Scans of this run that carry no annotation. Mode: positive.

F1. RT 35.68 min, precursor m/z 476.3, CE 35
458.2 / 1.00
335.4 / 0.82
459.3 / 0.20
336.4 / 0.16
415.2 / 0.09
261.3 / 0.07
304.4 / 0.03
243.2 / 0.03
416.2 / 0.02

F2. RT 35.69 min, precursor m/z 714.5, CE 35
573.5 / 1.00
574.5 / 0.39
600.6 / 0.06
601.6 / 0.03

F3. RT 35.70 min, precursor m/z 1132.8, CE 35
1101.5 / 1.00
1102.3 / 0.04
1043.5 / 0.02

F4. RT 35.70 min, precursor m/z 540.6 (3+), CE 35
737.1 / 1.00
736.4 / 0.88
491.5 / 0.21
509.5 / 0.12
525.7 / 0.09
510.3 / 0.08
497.8 / 0.08
582.9 / 0.08
680.6 / 0.07
679.9 / 0.06
738.1 / 0.05
456.4 / 0.05
626.3 / 0.04
728.0 / 0.04
482.2 / 0.04
498.5 / 0.03
808.5 / 0.03
526.6 / 0.03
504.2 / 0.02
627.3 / 0.02

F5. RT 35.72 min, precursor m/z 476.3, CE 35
458.3 / 1.00
335.3 / 0.72
459.2 / 0.15
336.4 / 0.14
415.2 / 0.09
261.3 / 0.06

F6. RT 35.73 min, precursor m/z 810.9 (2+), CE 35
736.7 / 1.00
680.1 / 0.60
666.1 / 0.22
737.5 / 0.20
1164.6 / 0.18
722.7 / 0.16
788.1 / 0.15
681.0 / 0.13
1165.6 / 0.11
1221.6 / 0.10
728.0 / 0.09
1065.5 / 0.09
1066.6 / 0.06
1222.7 / 0.06
994.5 / 0.05
308.3 / 0.04
793.5 / 0.04
723.7 / 0.04
789.1 / 0.04
1166.6 / 0.04
792.8 / 0.04
667.2 / 0.03

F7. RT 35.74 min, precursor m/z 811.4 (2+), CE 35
736.4 / 1.00
737.0 / 0.86
680.6 / 0.63
679.8 / 0.52
737.7 / 0.37
666.1 / 0.36
1164.6 / 0.32
788.1 / 0.27
722.7 / 0.27
1165.7 / 0.19
727.8 / 0.16
1065.6 / 0.15
1221.5 / 0.14
1222.7 / 0.12
793.7 / 0.10
1066.6 / 0.09
667.0 / 0.09
1166.6 / 0.08
681.5 / 0.08
994.6 / 0.08
792.9 / 0.08
789.0 / 0.07

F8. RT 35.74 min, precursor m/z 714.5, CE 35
573.4 / 1.00
574.5 / 0.39
600.6 / 0.08
601.5 / 0.03
660.0 / 0.02

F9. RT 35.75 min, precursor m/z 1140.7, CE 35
1081.6 / 1.00
1082.6 / 0.46
1121.8 / 0.39
1083.6 / 0.21
1122.7 / 0.16
1123.6 / 0.10
1084.7 / 0.06
1124.8 / 0.04
1010.8 / 0.03
1054.7 / 0.03
1055.7 / 0.02
1111.8 / 0.02

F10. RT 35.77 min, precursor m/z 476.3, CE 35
458.3 / 1.00
335.3 / 0.80
336.4 / 0.16
459.2 / 0.16
415.3 / 0.11
261.4 / 0.04
243.2 / 0.02
304.3 / 0.02
433.3 / 0.02

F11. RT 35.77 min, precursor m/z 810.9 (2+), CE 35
736.4 / 1.00
737.0 / 0.81
680.6 / 0.64
679.8 / 0.62
722.7 / 0.36
1164.6 / 0.35
737.6 / 0.32
666.2 / 0.29
1165.7 / 0.29
788.1 / 0.29
1065.6 / 0.16
1221.6 / 0.14
727.7 / 0.13
1222.5 / 0.11
793.6 / 0.11
1066.6 / 0.08
308.4 / 0.08
789.0 / 0.08
994.4 / 0.08
723.8 / 0.07
792.7 / 0.07
667.0 / 0.06

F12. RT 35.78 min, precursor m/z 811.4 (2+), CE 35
736.6 / 1.00
680.1 / 0.66
737.6 / 0.26
1164.5 / 0.22
666.1 / 0.20
788.1 / 0.20
681.0 / 0.18
722.6 / 0.15
1165.6 / 0.12
1221.7 / 0.07
1065.5 / 0.07
793.2 / 0.07
1222.6 / 0.06
794.0 / 0.06
788.9 / 0.06
667.0 / 0.05
727.5 / 0.05
1066.6 / 0.05
994.5 / 0.04
723.5 / 0.04
308.4 / 0.04
1166.7 / 0.04

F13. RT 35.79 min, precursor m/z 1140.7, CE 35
1081.6 / 1.00
1082.6 / 0.65
1121.7 / 0.42
1083.6 / 0.24
1122.7 / 0.23
1123.8 / 0.08
1111.7 / 0.04
1053.7 / 0.04
1010.7 / 0.04
1011.7 / 0.03
1084.7 / 0.03
1121.1 / 0.03
1112.6 / 0.03

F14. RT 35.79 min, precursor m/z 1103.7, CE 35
665.4 / 1.00
666.4 / 0.35
1043.4 / 0.34
1083.6 / 0.21
647.4 / 0.19
1044.5 / 0.18
892.5 / 0.17
1084.6 / 0.14
607.4 / 0.13
667.4 / 0.11
485.4 / 0.10
486.4 / 0.10
648.5 / 0.08
893.5 / 0.07
891.5 / 0.07
834.4 / 0.06
1045.5 / 0.06
339.3 / 0.06
632.4 / 0.06
1085.8 / 0.04
745.3 / 0.04
988.6 / 0.04

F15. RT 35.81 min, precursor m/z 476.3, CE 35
458.3 / 1.00
335.3 / 0.78
459.4 / 0.18
336.4 / 0.18
415.3 / 0.14
261.3 / 0.06
317.3 / 0.02
243.3 / 0.02

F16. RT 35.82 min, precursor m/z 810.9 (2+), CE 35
736.7 / 1.00
680.1 / 0.50
666.1 / 0.18
737.5 / 0.18
1164.5 / 0.16
722.7 / 0.15
788.2 / 0.13
1221.6 / 0.11
1165.6 / 0.10
681.0 / 0.08
1065.6 / 0.07
793.7 / 0.06
1066.6 / 0.05
994.5 / 0.04
789.2 / 0.04
1222.5 / 0.04
723.6 / 0.04
667.1 / 0.04
727.7 / 0.04
1166.6 / 0.04
439.2 / 0.03
728.6 / 0.03

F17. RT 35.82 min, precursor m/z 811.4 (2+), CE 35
736.4 / 1.00
737.1 / 0.77
680.6 / 0.49
679.9 / 0.49
722.7 / 0.29
1164.6 / 0.26
788.1 / 0.25
666.1 / 0.21
793.5 / 0.20
1165.6 / 0.14
1065.5 / 0.12
1221.5 / 0.11
727.8 / 0.11
738.1 / 0.10
1166.6 / 0.09
1222.7 / 0.08
1066.5 / 0.07
681.6 / 0.07
994.6 / 0.06
667.1 / 0.05
308.3 / 0.05
723.6 / 0.04

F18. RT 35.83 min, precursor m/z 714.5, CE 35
573.5 / 1.00
574.6 / 0.36
600.7 / 0.06
601.6 / 0.04
599.8 / 0.03
697.5 / 0.02

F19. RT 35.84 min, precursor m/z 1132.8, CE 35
1101.5 / 1.00
1102.6 / 0.06

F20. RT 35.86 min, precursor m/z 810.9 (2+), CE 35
736.6 / 1.00
680.1 / 0.59
788.1 / 0.19
737.5 / 0.19
1164.6 / 0.16
666.1 / 0.16
722.7 / 0.15
1165.6 / 0.14
681.2 / 0.11
1221.6 / 0.10
1065.5 / 0.08
793.3 / 0.07
727.9 / 0.07
1222.6 / 0.06
1066.5 / 0.05
994.6 / 0.04
789.2 / 0.04
308.4 / 0.04
1166.7 / 0.03
1223.7 / 0.03
723.4 / 0.02
667.1 / 0.02

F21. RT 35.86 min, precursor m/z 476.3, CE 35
458.2 / 1.00
335.3 / 0.76
336.3 / 0.19
459.3 / 0.16
415.4 / 0.08
261.3 / 0.06
243.6 / 0.02

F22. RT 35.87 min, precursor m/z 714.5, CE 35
573.5 / 1.00
574.5 / 0.40
600.4 / 0.06
601.5 / 0.04

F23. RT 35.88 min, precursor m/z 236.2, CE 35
86.0 / 1.00
87.1 / 0.06

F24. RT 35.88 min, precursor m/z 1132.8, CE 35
1101.5 / 1.00
1102.7 / 0.06
1043.5 / 0.03
892.3 / 0.03
665.4 / 0.03

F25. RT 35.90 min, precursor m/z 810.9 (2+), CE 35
736.6 / 1.00
680.1 / 0.62
737.5 / 0.23
1164.5 / 0.22
722.7 / 0.17
788.1 / 0.15
1165.6 / 0.13
681.0 / 0.13
666.2 / 0.12
1065.6 / 0.10
1221.6 / 0.08
727.8 / 0.07
793.2 / 0.06
789.0 / 0.06
794.1 / 0.06
1066.7 / 0.05
1222.6 / 0.04
667.2 / 0.04
1166.6 / 0.04
723.8 / 0.04
994.5 / 0.03
995.6 / 0.03

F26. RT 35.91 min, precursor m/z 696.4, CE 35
499.4 / 1.00
355.2 / 0.70
661.2 / 0.40
337.4 / 0.21
516.3 / 0.21
517.0 / 0.18
263.3 / 0.13
245.3 / 0.12
597.5 / 0.09
678.0 / 0.05
598.5 / 0.04
599.6 / 0.03
463.6 / 0.03
487.0 / 0.03
662.4 / 0.02
485.9 / 0.02

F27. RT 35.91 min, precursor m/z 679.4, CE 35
499.3 / 1.00
355.2 / 0.92
661.1 / 0.69
337.4 / 0.62
469.4 / 0.49
263.3 / 0.41
245.3 / 0.40
487.3 / 0.36
567.5 / 0.27
437.2 / 0.21
517.3 / 0.13
455.1 / 0.13
468.4 / 0.12
283.2 / 0.11
307.4 / 0.11
419.5 / 0.10
628.6 / 0.10
485.4 / 0.09
559.9 / 0.09
486.1 / 0.08
646.3 / 0.08
481.3 / 0.07

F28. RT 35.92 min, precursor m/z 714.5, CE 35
573.5 / 1.00
574.5 / 0.37
600.4 / 0.08
601.6 / 0.04

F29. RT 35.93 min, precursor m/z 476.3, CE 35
335.3 / 1.00
458.2 / 0.87
459.4 / 0.24
336.2 / 0.14
415.1 / 0.08
261.3 / 0.06
416.2 / 0.04
419.1 / 0.04
424.2 / 0.04
412.3 / 0.04
394.3 / 0.03
420.5 / 0.03
456.3 / 0.03
444.6 / 0.03

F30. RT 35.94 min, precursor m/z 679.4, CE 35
499.3 / 1.00
355.1 / 0.95
337.3 / 0.61
661.3 / 0.57
469.4 / 0.42
263.2 / 0.29
245.3 / 0.27
437.4 / 0.18
487.3 / 0.17
486.1 / 0.14
481.3 / 0.10
436.3 / 0.08
662.5 / 0.08
253.4 / 0.08
629.3 / 0.06
450.6 / 0.06
516.6 / 0.06
451.3 / 0.06
623.0 / 0.06
567.1 / 0.05
463.5 / 0.05
445.4 / 0.05

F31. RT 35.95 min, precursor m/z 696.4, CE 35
499.3 / 1.00
355.3 / 0.72
661.3 / 0.51
337.4 / 0.38
516.9 / 0.37
263.3 / 0.15
245.3 / 0.07
516.3 / 0.07
354.7 / 0.04
481.4 / 0.03
597.5 / 0.03
515.5 / 0.03
463.4 / 0.02
517.8 / 0.02
445.5 / 0.02

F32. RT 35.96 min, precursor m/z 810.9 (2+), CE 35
736.6 / 1.00
679.9 / 0.32
680.6 / 0.31
1164.6 / 0.21
737.6 / 0.19
788.1 / 0.17
723.2 / 0.14
1221.6 / 0.11
666.6 / 0.09
1065.5 / 0.09
722.4 / 0.09
1165.7 / 0.08
665.8 / 0.07
793.2 / 0.07
1066.6 / 0.06
1222.6 / 0.06
727.7 / 0.05
789.2 / 0.04
794.1 / 0.04
994.5 / 0.04
681.4 / 0.03
1166.6 / 0.03

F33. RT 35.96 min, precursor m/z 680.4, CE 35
499.3 / 1.00
355.2 / 0.87
337.4 / 0.49
263.3 / 0.34
661.4 / 0.33
487.2 / 0.28
500.3 / 0.27
662.3 / 0.19
469.2 / 0.18
356.3 / 0.16
517.0 / 0.10
567.5 / 0.09
437.4 / 0.08
516.2 / 0.07
488.5 / 0.07
293.3 / 0.06
425.5 / 0.06
338.6 / 0.06
438.8 / 0.06
245.3 / 0.05
275.3 / 0.05
246.1 / 0.05

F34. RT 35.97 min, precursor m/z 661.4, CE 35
481.3 / 1.00
337.4 / 0.57
445.4 / 0.51
463.5 / 0.49
371.3 / 0.30
389.4 / 0.18
353.4 / 0.16
482.4 / 0.16
499.3 / 0.16
421.5 / 0.14
245.2 / 0.13
379.4 / 0.11
427.6 / 0.10
338.5 / 0.10
329.3 / 0.09
407.2 / 0.09
347.4 / 0.08
263.3 / 0.08
311.4 / 0.08
401.3 / 0.08
446.5 / 0.07
391.4 / 0.06

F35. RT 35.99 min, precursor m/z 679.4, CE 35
499.4 / 1.00
355.2 / 0.57
337.4 / 0.38
661.3 / 0.35
437.2 / 0.17
263.1 / 0.16
487.3 / 0.13
469.3 / 0.12
245.2 / 0.10
553.7 / 0.08
468.6 / 0.08
486.4 / 0.07
293.2 / 0.06
324.4 / 0.06
283.1 / 0.06
275.3 / 0.05
658.7 / 0.05
549.5 / 0.05
481.5 / 0.04
567.4 / 0.04
455.2 / 0.03
463.5 / 0.03

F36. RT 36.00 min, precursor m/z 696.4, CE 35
499.3 / 1.00
355.1 / 0.77
661.3 / 0.55
337.3 / 0.32
516.9 / 0.26
263.3 / 0.17
245.2 / 0.10
481.3 / 0.06
515.9 / 0.06
487.0 / 0.03
678.8 / 0.02
397.1 / 0.02

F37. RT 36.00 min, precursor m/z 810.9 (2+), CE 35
737.2 / 1.00
680.1 / 1.00
736.4 / 0.77
788.2 / 0.29
1164.6 / 0.28
666.1 / 0.24
722.7 / 0.20
1165.6 / 0.15
681.1 / 0.14
1065.5 / 0.13
1221.6 / 0.12
793.6 / 0.11
1222.6 / 0.09
994.6 / 0.08
1066.6 / 0.07
308.3 / 0.07
723.6 / 0.06
728.2 / 0.05
727.3 / 0.05
789.2 / 0.04
1166.7 / 0.04
995.5 / 0.04

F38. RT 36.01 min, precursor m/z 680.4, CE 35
499.3 / 1.00
355.1 / 0.86
661.2 / 0.49
487.1 / 0.37
337.3 / 0.33
469.2 / 0.24
516.9 / 0.20
500.4 / 0.17
245.3 / 0.16
437.3 / 0.16
356.2 / 0.15
567.5 / 0.15
263.2 / 0.12
488.3 / 0.10
470.2 / 0.10
438.3 / 0.08
662.3 / 0.06
293.4 / 0.06
451.5 / 0.05
515.8 / 0.05
338.4 / 0.05
455.4 / 0.05

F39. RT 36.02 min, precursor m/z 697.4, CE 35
499.2 / 1.00
355.2 / 0.70
517.0 / 0.49
661.3 / 0.38
337.4 / 0.25
500.3 / 0.20
662.3 / 0.16
516.4 / 0.15
356.2 / 0.15
263.3 / 0.08
518.1 / 0.07
515.7 / 0.07
245.4 / 0.06
679.0 / 0.05
486.9 / 0.04
338.4 / 0.04
481.3 / 0.03
469.2 / 0.03
678.2 / 0.03
359.3 / 0.02
264.4 / 0.02

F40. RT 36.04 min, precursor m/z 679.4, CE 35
499.2 / 1.00
469.2 / 0.69
487.0 / 0.63
355.4 / 0.56
337.4 / 0.50
661.3 / 0.47
263.1 / 0.41
486.1 / 0.22
437.1 / 0.20
468.3 / 0.20
245.3 / 0.15
567.6 / 0.15
454.4 / 0.15
517.0 / 0.13
455.3 / 0.12
516.1 / 0.12
325.2 / 0.12
354.7 / 0.11
425.2 / 0.10
660.3 / 0.09
407.5 / 0.09
470.0 / 0.09

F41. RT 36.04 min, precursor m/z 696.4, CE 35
499.3 / 1.00
355.1 / 0.82
661.4 / 0.36
516.4 / 0.23
337.4 / 0.21
517.0 / 0.17
263.3 / 0.10
245.4 / 0.10
597.5 / 0.08
629.3 / 0.06
660.7 / 0.05
486.6 / 0.04
487.4 / 0.04
598.6 / 0.03
469.0 / 0.03
678.3 / 0.02
356.3 / 0.02

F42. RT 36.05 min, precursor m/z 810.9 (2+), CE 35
736.6 / 1.00
680.1 / 0.59
737.6 / 0.21
1164.6 / 0.20
722.6 / 0.18
788.2 / 0.16
666.0 / 0.12
1165.6 / 0.12
681.1 / 0.11
1221.6 / 0.10
666.6 / 0.10
1065.5 / 0.06
793.6 / 0.05
723.6 / 0.05
727.7 / 0.05
1066.5 / 0.05
994.5 / 0.04
1222.6 / 0.04
995.5 / 0.04
1166.6 / 0.03
1223.7 / 0.03
308.3 / 0.03

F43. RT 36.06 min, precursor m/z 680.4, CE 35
355.2 / 1.00
499.3 / 0.95
487.1 / 0.76
469.1 / 0.73
437.4 / 0.40
661.2 / 0.33
470.2 / 0.32
337.3 / 0.30
517.1 / 0.20
263.3 / 0.18
662.4 / 0.16
438.5 / 0.15
293.3 / 0.15
455.1 / 0.15
464.0 / 0.15
624.2 / 0.12
568.5 / 0.12
613.8 / 0.11
569.5 / 0.11
488.1 / 0.11
283.3 / 0.09
393.3 / 0.08

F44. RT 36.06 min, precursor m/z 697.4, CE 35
499.3 / 1.00
355.2 / 0.86
516.9 / 0.54
661.3 / 0.33
500.4 / 0.30
337.3 / 0.27
662.3 / 0.26
678.8 / 0.21
516.1 / 0.18
263.3 / 0.18
245.3 / 0.11
356.2 / 0.11
599.6 / 0.09
487.1 / 0.08
597.7 / 0.07
629.5 / 0.05
517.8 / 0.04
463.3 / 0.04
630.5 / 0.03
598.8 / 0.03
455.2 / 0.03
679.9 / 0.03

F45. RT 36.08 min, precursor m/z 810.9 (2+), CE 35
736.6 / 1.00
680.5 / 0.37
679.8 / 0.30
1164.6 / 0.22
737.6 / 0.21
788.2 / 0.14
1165.6 / 0.11
722.4 / 0.11
665.8 / 0.11
723.2 / 0.10
1221.6 / 0.09
666.5 / 0.08
1065.6 / 0.08
1066.5 / 0.07
727.7 / 0.05
1222.6 / 0.05
793.8 / 0.05
994.6 / 0.05
728.5 / 0.04
538.3 / 0.04
995.5 / 0.03
789.1 / 0.03

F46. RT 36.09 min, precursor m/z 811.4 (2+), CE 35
736.7 / 1.00
679.8 / 0.32
680.6 / 0.32
1164.7 / 0.18
722.6 / 0.14
666.1 / 0.14
788.7 / 0.13
737.5 / 0.12
1165.7 / 0.10
1065.5 / 0.09
787.9 / 0.08
793.1 / 0.07
1221.6 / 0.06
738.1 / 0.06
994.5 / 0.05
681.5 / 0.05
1222.7 / 0.04
1066.5 / 0.04
794.1 / 0.04
727.7 / 0.04
1166.6 / 0.04
723.6 / 0.03

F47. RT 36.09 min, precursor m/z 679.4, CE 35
487.2 / 1.00
469.3 / 0.99
437.2 / 0.59
661.4 / 0.55
486.2 / 0.54
516.5 / 0.43
355.1 / 0.42
499.3 / 0.37
337.4 / 0.26
646.7 / 0.25
517.2 / 0.22
623.4 / 0.19
567.0 / 0.18
629.5 / 0.17
347.2 / 0.14
263.3 / 0.14
529.3 / 0.13
558.6 / 0.13
401.5 / 0.13
567.6 / 0.12
340.9 / 0.11
545.2 / 0.11

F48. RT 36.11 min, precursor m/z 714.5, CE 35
573.5 / 1.00
574.6 / 0.34
600.5 / 0.06
601.6 / 0.04

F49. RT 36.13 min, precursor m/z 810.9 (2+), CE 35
736.6 / 1.00
680.0 / 0.66
737.5 / 0.20
666.1 / 0.20
722.7 / 0.19
788.1 / 0.19
1164.6 / 0.18
681.1 / 0.16
1165.6 / 0.11
1221.6 / 0.11
1065.5 / 0.11
793.1 / 0.08
1166.6 / 0.07
727.8 / 0.07
794.1 / 0.06
1222.6 / 0.05
994.5 / 0.05
789.0 / 0.04
1066.5 / 0.04
308.3 / 0.04
995.5 / 0.03
671.2 / 0.03

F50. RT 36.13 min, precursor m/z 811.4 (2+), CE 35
736.6 / 1.00
680.1 / 0.55
1164.6 / 0.22
737.6 / 0.19
681.0 / 0.16
722.7 / 0.15
788.1 / 0.14
1165.6 / 0.13
793.7 / 0.11
666.5 / 0.10
1065.6 / 0.09
665.8 / 0.08
1221.5 / 0.07
789.1 / 0.06
1222.7 / 0.05
1166.7 / 0.05
1066.5 / 0.05
994.5 / 0.04
723.6 / 0.04
308.3 / 0.04
727.7 / 0.03
456.4 / 0.03

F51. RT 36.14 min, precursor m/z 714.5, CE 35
573.5 / 1.00
574.5 / 0.38
601.6 / 0.08
600.4 / 0.05

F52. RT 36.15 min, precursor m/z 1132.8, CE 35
1101.5 / 1.00
1102.6 / 0.05
1043.4 / 0.04
665.4 / 0.04

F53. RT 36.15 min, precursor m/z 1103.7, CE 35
665.3 / 1.00
666.3 / 0.37
1043.5 / 0.33
647.3 / 0.22
1044.6 / 0.21
1083.6 / 0.20
892.5 / 0.15
607.4 / 0.11
485.3 / 0.11
486.3 / 0.10
1084.6 / 0.10
339.3 / 0.09
667.4 / 0.08
648.3 / 0.06
536.3 / 0.05
893.5 / 0.05
504.3 / 0.05
1045.6 / 0.05
894.4 / 0.04
632.3 / 0.04
874.5 / 0.04
608.3 / 0.04

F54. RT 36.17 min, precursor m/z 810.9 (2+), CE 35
736.6 / 1.00
680.5 / 0.28
737.5 / 0.28
679.8 / 0.28
1164.6 / 0.19
666.1 / 0.17
722.7 / 0.13
1165.6 / 0.11
1065.6 / 0.11
788.7 / 0.10
1221.7 / 0.09
787.9 / 0.08
793.2 / 0.07
994.5 / 0.06
727.8 / 0.06
1222.8 / 0.06
1066.6 / 0.06
794.0 / 0.05
308.3 / 0.04
538.4 / 0.03
681.5 / 0.03
666.8 / 0.03

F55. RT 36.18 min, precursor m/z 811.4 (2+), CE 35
736.6 / 1.00
680.6 / 0.37
679.8 / 0.30
737.6 / 0.20
1164.6 / 0.20
788.2 / 0.16
722.6 / 0.15
1165.6 / 0.11
666.6 / 0.10
665.9 / 0.09
1065.5 / 0.08
793.1 / 0.07
727.7 / 0.07
1221.7 / 0.07
723.6 / 0.06
794.0 / 0.05
1222.6 / 0.05
789.0 / 0.05
994.5 / 0.04
728.9 / 0.04
1066.6 / 0.04
681.9 / 0.03

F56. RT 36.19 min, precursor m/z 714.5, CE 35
573.5 / 1.00
574.5 / 0.34
601.5 / 0.05
600.7 / 0.03
600.1 / 0.02

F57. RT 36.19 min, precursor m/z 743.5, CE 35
571.6 / 1.00
693.6 / 0.25
607.1 / 0.23
599.5 / 0.17
725.2 / 0.15
572.6 / 0.14
728.5 / 0.11
335.4 / 0.11
641.9 / 0.10
684.7 / 0.09
601.6 / 0.08
373.2 / 0.08
630.9 / 0.08
727.7 / 0.07
656.6 / 0.06
307.6 / 0.06
587.6 / 0.06
714.2 / 0.05
629.5 / 0.05
471.3 / 0.05
694.5 / 0.05
557.2 / 0.05

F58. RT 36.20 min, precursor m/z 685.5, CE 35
573.4 / 1.00
317.3 / 0.13
574.4 / 0.06
313.3 / 0.03
318.4 / 0.02

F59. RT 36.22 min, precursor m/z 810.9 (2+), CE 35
680.1 / 1.00
736.4 / 0.93
737.0 / 0.67
1164.6 / 0.33
666.2 / 0.32
722.8 / 0.26
681.1 / 0.23
737.7 / 0.22
1165.6 / 0.20
788.7 / 0.17
788.0 / 0.16
1221.7 / 0.16
1065.6 / 0.14
793.3 / 0.12
727.8 / 0.09
1222.7 / 0.09
794.0 / 0.08
1066.6 / 0.07
667.2 / 0.06
994.5 / 0.06
308.2 / 0.05
657.9 / 0.05

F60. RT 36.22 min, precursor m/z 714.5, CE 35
573.5 / 1.00
574.6 / 0.29
600.5 / 0.05
601.7 / 0.04

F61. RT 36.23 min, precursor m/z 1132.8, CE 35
1101.4 / 1.00
1102.4 / 0.08
1043.5 / 0.04
665.4 / 0.03
1087.3 / 0.03

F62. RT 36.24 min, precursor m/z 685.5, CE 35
573.5 / 1.00
572.8 / 0.11
317.3 / 0.08
574.5 / 0.06
316.4 / 0.02
651.0 / 0.02

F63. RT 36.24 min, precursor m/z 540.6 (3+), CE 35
736.6 / 1.00
737.5 / 0.12
491.7 / 0.10
509.7 / 0.08
498.1 / 0.06
680.1 / 0.04
525.8 / 0.03
626.3 / 0.03
738.1 / 0.03
510.4 / 0.03
582.8 / 0.02

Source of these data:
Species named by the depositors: Solanum melongena
MS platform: LTQ-FT (Thermo Fisher Scientific)
Sample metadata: cultivar: Senryounigou; organism: Solanum melongena; tissue: flesh of fruit
Title: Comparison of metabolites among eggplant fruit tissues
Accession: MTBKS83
